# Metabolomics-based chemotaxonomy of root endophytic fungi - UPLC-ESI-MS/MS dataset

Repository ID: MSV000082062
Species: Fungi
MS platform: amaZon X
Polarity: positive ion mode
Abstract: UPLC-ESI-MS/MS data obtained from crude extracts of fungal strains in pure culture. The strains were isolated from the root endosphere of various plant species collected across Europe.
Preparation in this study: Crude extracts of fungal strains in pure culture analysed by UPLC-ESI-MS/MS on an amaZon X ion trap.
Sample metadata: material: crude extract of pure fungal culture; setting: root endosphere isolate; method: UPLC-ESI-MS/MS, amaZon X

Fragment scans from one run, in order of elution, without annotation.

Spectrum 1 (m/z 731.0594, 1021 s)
mz,intensity
233.1158,100
291.1149,38
358.2431,50
407.2483,71
425.1808,87
447.8035,42
476.3196,46
483.1523,42
536.2135,38
563.3271,48
602.3614,42
652.2409,62
656.3627,58
665.3784,45
672.2460,44
693.8051,75
704.3600,53
726.4281,40

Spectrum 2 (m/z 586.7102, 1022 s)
mz,intensity
281.2203,6
283.2612,10
371.2059,4
372.1306,3
474.3108,61
475.2994,27
476.2112,2
501.3832,2
530.3397,100
531.3539,36
532.5209,3
540.8659,2
568.1857,4
568.3230,2
569.3311,7
570.1472,3
570.5040,3
571.2625,2

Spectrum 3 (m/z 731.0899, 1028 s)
mz,intensity
233.0929,100
291.1627,48
367.1585,43
384.2787,45
388.3214,30
407.2779,54
425.2265,33
433.2136,33
466.1245,36
468.7748,37
497.4304,39
501.9594,34
504.2574,58
646.4754,51
655.3112,31
674.3993,57
704.4371,73
722.3972,41

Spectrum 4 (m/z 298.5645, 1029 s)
mz,intensity
111.1176,34
139.0057,76
172.0529,31
175.0643,60
186.9595,44
212.0842,38
216.7743,71
221.0533,39
233.0843,39
236.1151,26
245.1773,26
250.8030,25
251.1644,42
252.0304,61
254.2879,63
254.7724,44
278.9869,28
281.0874,100

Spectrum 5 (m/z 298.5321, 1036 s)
mz,intensity
111.0529,46
133.0591,100
176.9691,27
186.9276,24
191.0529,26
199.1157,33
212.1469,48
225.2095,64
238.1137,84
239.0855,69
240.3027,48
253.3042,65
261.3028,88
264.1154,43
279.1891,74
280.1710,50
281.1381,55
281.3058,57

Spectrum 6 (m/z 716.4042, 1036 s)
mz,intensity
233.2418,51
291.1267,100
367.3022,28
407.2611,43
465.1655,23
469.3955,25
473.4606,27
481.4626,22
498.2303,22
510.8318,24
549.6191,25
599.2552,29
601.3356,23
606.8193,35
607.3638,30
660.4396,24
672.3170,31
690.1509,26

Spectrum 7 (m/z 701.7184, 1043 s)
mz,intensity
233.1149,100
290.8536,39
357.7228,30
407.2929,36
417.1728,26
425.3114,44
465.2076,30
482.2850,30
483.2940,45
511.4546,26
616.3613,51
657.1409,45
658.8499,35
664.3388,56
672.3820,26
674.3533,35
682.5403,35
690.0117,32

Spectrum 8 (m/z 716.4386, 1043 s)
mz,intensity
233.2061,100
234.1263,65
281.7093,56
290.8919,63
299.0897,50
407.0535,77
417.9799,47
451.1905,50
464.3267,46
466.0265,65
474.5389,49
503.7099,66
523.3273,46
556.2762,61
585.3397,54
599.3191,85
650.5153,90
704.8359,84

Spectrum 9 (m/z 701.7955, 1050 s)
mz,intensity
232.9962,76
233.1989,60
291.1206,100
299.2020,53
309.1167,49
406.2585,46
425.2433,56
444.7051,49
482.1815,66
483.2891,46
487.2741,51
503.2458,67
555.8351,51
561.3312,50
616.3706,88
672.3508,96
682.6447,59
689.4760,47

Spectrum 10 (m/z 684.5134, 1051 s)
mz,intensity
268.9297,5
270.9159,2
295.0698,3
324.9575,5
355.0481,21
356.0369,5
357.0895,5
358.9644,3
359.3991,5
359.9049,3
360.8307,2
362.0730,2
374.7776,3
375.1222,4
376.0170,2
429.0483,100
430.0447,26
431.0468,6

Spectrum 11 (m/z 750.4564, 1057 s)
mz,intensity
233.1269,30
291.0989,19
349.0168,14
407.2656,15
447.3549,16
464.3580,17
541.3061,16
588.3221,30
592.3475,17
612.3417,21
619.2496,15
650.3243,40
687.2923,24
704.3973,22
708.6682,19
709.3460,100
737.4216,23
739.6024,18

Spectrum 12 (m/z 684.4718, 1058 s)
mz,intensity
268.9779,7
295.0446,3
324.9764,6
325.9115,4
355.0459,22
355.9815,5
358.9347,6
359.9844,5
360.9312,5
361.9172,5
375.0680,3
377.2491,3
429.0536,100
430.0308,28
431.0501,9
667.4367,3
668.2961,4
670.6796,3

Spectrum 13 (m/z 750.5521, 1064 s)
mz,intensity
233.1398,8
254.9783,6
367.2580,7
430.4282,6
494.8199,6
502.2295,5
528.3403,10
540.3435,6
588.2732,9
616.4071,5
660.2922,7
679.4307,9
704.4199,9
709.3182,100
710.3424,22
714.4180,8
732.4412,6
733.2750,8

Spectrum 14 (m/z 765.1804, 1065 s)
mz,intensity
233.0744,88
425.3080,71
461.5535,59
465.3584,52
491.3376,55
632.3668,70
643.4169,79
664.4208,58
667.9052,53
690.3978,63
691.4323,100
693.4358,50
714.5085,48
730.4465,68
732.4763,56
745.2545,57
748.2007,63
749.4975,57

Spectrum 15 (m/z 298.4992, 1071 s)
mz,intensity
147.1576,21
206.8968,20
213.1779,21
225.2719,34
239.1472,63
242.2093,65
243.1468,57
250.7406,41
252.8074,100
254.2752,22
274.7704,44
277.8345,32
278.8030,19
279.0084,35
281.1390,84
287.0216,37
289.7098,59
294.3041,22

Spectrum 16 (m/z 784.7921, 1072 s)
mz,intensity
274.1155,50
484.7423,52
502.3381,79
523.2863,61
533.8859,87
543.2290,69
631.4316,51
655.4291,45
665.4912,68
705.3351,49
717.2462,59
737.6069,58
738.3164,98
741.4677,70
765.1047,53
765.4512,100
767.5921,50
774.5641,53

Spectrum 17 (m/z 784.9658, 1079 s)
mz,intensity
349.0262,58
499.2093,46
504.0894,66
504.3172,62
600.4707,45
616.5267,50
641.4382,56
698.3790,73
723.5031,78
737.3406,92
738.4630,42
760.8361,45
764.5062,59
765.5711,73
766.4462,100
766.9309,57
767.5552,59
783.2138,44

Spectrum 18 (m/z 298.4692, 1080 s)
mz,intensity
135.0840,27
179.0766,33
186.0065,64
186.8460,19
247.0844,23
250.1468,19
250.9016,33
252.8054,33
256.8537,25
271.1472,18
273.7546,100
275.3372,28
278.8927,20
279.2638,46
281.0742,28
281.8338,17
282.2735,19
293.6794,17

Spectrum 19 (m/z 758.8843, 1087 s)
mz,intensity
266.9773,32
344.1368,67
355.0718,46
473.3617,32
577.2249,35
588.3124,45
615.4934,100
616.3623,87
680.3969,32
682.1472,44
712.3923,31
724.2783,35
735.7072,53
738.3350,66
738.7775,61
739.6221,67
740.7410,59
747.7109,39

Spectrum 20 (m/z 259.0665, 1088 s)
mz,intensity
105.1153,13
124.9987,10
158.1465,13
173.9254,100
187.0350,19
213.0949,22
217.0050,8
221.0530,11
230.1276,16
233.8957,28
234.8483,8
235.8335,34
239.2160,8
239.7313,12
240.1235,51
241.0398,22
241.8253,38
249.2111,8

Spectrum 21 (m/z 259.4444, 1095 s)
mz,intensity
145.0531,10
173.0530,9
173.9735,100
181.0848,11
184.9569,12
187.0757,17
200.1152,9
212.9864,9
230.1598,22
230.8640,9
234.9445,19
235.7976,70
236.9175,10
239.1105,18
239.8309,10
240.2410,19
241.0243,16
241.8239,76

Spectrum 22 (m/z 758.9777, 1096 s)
mz,intensity
429.0518,71
588.9961,49
604.4907,41
616.4749,100
617.5420,55
657.4849,76
658.4807,43
660.3854,66
668.0172,47
680.3022,46
709.0226,46
710.5280,42
711.3267,62
711.8621,61
712.5145,49
717.4196,42
738.5746,64
739.5723,86

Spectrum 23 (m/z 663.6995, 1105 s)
mz,intensity
495.2139,28
496.2576,18
515.6991,9
543.3362,64
544.3392,30
545.3525,7
549.2571,6
551.2529,77
551.5562,5
552.2662,41
565.7042,5
607.2924,100
607.5719,8
608.3005,33
616.4879,12
617.1672,5
618.5790,10
645.0685,5

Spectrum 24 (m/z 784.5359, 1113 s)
mz,intensity
634.5045,21
636.8998,21
683.3540,37
684.4871,27
685.4316,100
686.3785,43
697.6499,35
714.3599,43
715.8824,24
725.3072,26
736.6356,46
737.3949,54
737.9877,23
739.8013,33
742.5269,20
762.8658,21
763.5842,28
781.6469,24

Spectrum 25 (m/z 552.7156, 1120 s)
mz,intensity
359.8701,18
361.8780,100
362.8634,19
472.4581,9
472.7661,9
490.6591,9
491.0527,10
491.4760,20
491.7890,10
492.4202,14
492.9808,15
493.3945,13
494.0507,15
494.4780,16
496.6526,9
522.7351,14
523.2285,9
523.4526,13

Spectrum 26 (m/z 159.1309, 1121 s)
mz,intensity
107.9776,15
112.9333,11
113.1470,22
114.9708,43
117.9174,17
129.0216,8
140.0426,41
141.9226,68
149.9533,100

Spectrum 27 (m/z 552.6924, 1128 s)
mz,intensity
359.8726,13
361.9073,100
362.8991,13
473.4196,12
490.2217,11
491.1488,17
491.7106,22
492.1483,20
492.3610,11
493.0686,23
493.6582,18
494.0687,11
496.9337,9
520.6736,11
522.9785,20
523.6470,18
523.9142,12
534.2192,10

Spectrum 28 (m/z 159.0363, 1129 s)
mz,intensity
102.1265,30
107.9280,17
113.0752,13
114.9927,94
116.0507,24
135.9597,11
140.0484,22
141.9883,100
149.9777,41

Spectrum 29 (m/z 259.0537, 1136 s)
mz,intensity
143.0743,12
159.0570,14
163.1472,8
174.0153,100
187.0998,11
215.0028,14
216.8832,12
217.8586,20
230.8457,13
233.7952,16
235.8629,100
236.8837,34
237.2981,9
238.9895,25
240.0883,8
241.8217,30
248.3033,10
253.7722,6

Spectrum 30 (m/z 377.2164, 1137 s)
mz,intensity
148.1343,6
157.0990,6
159.1356,18
171.1615,17
195.1034,13
196.0363,6
197.1011,23
199.0969,6
235.1032,9
249.1446,17
250.1543,7
251.1449,100
252.1871,25
253.1228,10
263.1616,8
293.2068,7
359.0785,7
361.2259,8

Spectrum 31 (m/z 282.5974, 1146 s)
mz,intensity
111.0561,28
114.1003,21
135.1471,31
149.0802,23
163.1691,15
178.0219,11
217.0658,16
223.2096,14
225.9425,19
245.1710,47
247.1926,86
248.1618,47
260.8517,13
263.1733,78
264.1723,25
265.2173,100
266.0554,26
271.2718,12

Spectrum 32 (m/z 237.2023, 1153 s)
mz,intensity
106.9902,6
107.9356,7
118.0461,100
133.1438,5
149.1468,14
149.9203,9
159.1158,5
175.0531,2
177.0137,10
177.9916,10
190.9713,9
195.0451,22
201.1023,4
203.2093,3
207.2166,5
211.8029,3
218.8997,5
231.8031,6

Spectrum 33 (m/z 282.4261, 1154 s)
mz,intensity
135.0532,8
149.1131,9
151.1080,20
157.0838,12
165.0843,10
189.1705,8
207.1757,15
241.7398,9
245.1527,54
247.2552,76
261.7423,18
262.9176,17
263.1345,34
264.2078,10
265.2286,100
266.1155,9
267.3054,26
278.9121,13

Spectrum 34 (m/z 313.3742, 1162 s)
mz,intensity
109.0991,64
121.0125,71
123.0585,32
124.1152,28
135.1076,48
137.0949,92
179.1155,43
238.8342,43
253.1438,52
255.1782,37
256.1779,38
257.1567,100
257.2975,31
267.1467,29
269.1169,74
285.8644,29
296.2274,92
297.2594,60

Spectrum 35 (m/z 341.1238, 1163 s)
mz,intensity
123.1122,100
127.1156,48
137.1505,95
177.1675,50
233.2720,37
247.2894,58
249.0860,38
257.1470,50
265.3207,61
267.2411,28
281.3069,38
312.2409,28
317.3029,38
321.2527,30
321.9329,52
322.2750,72
323.3684,31
328.7938,40
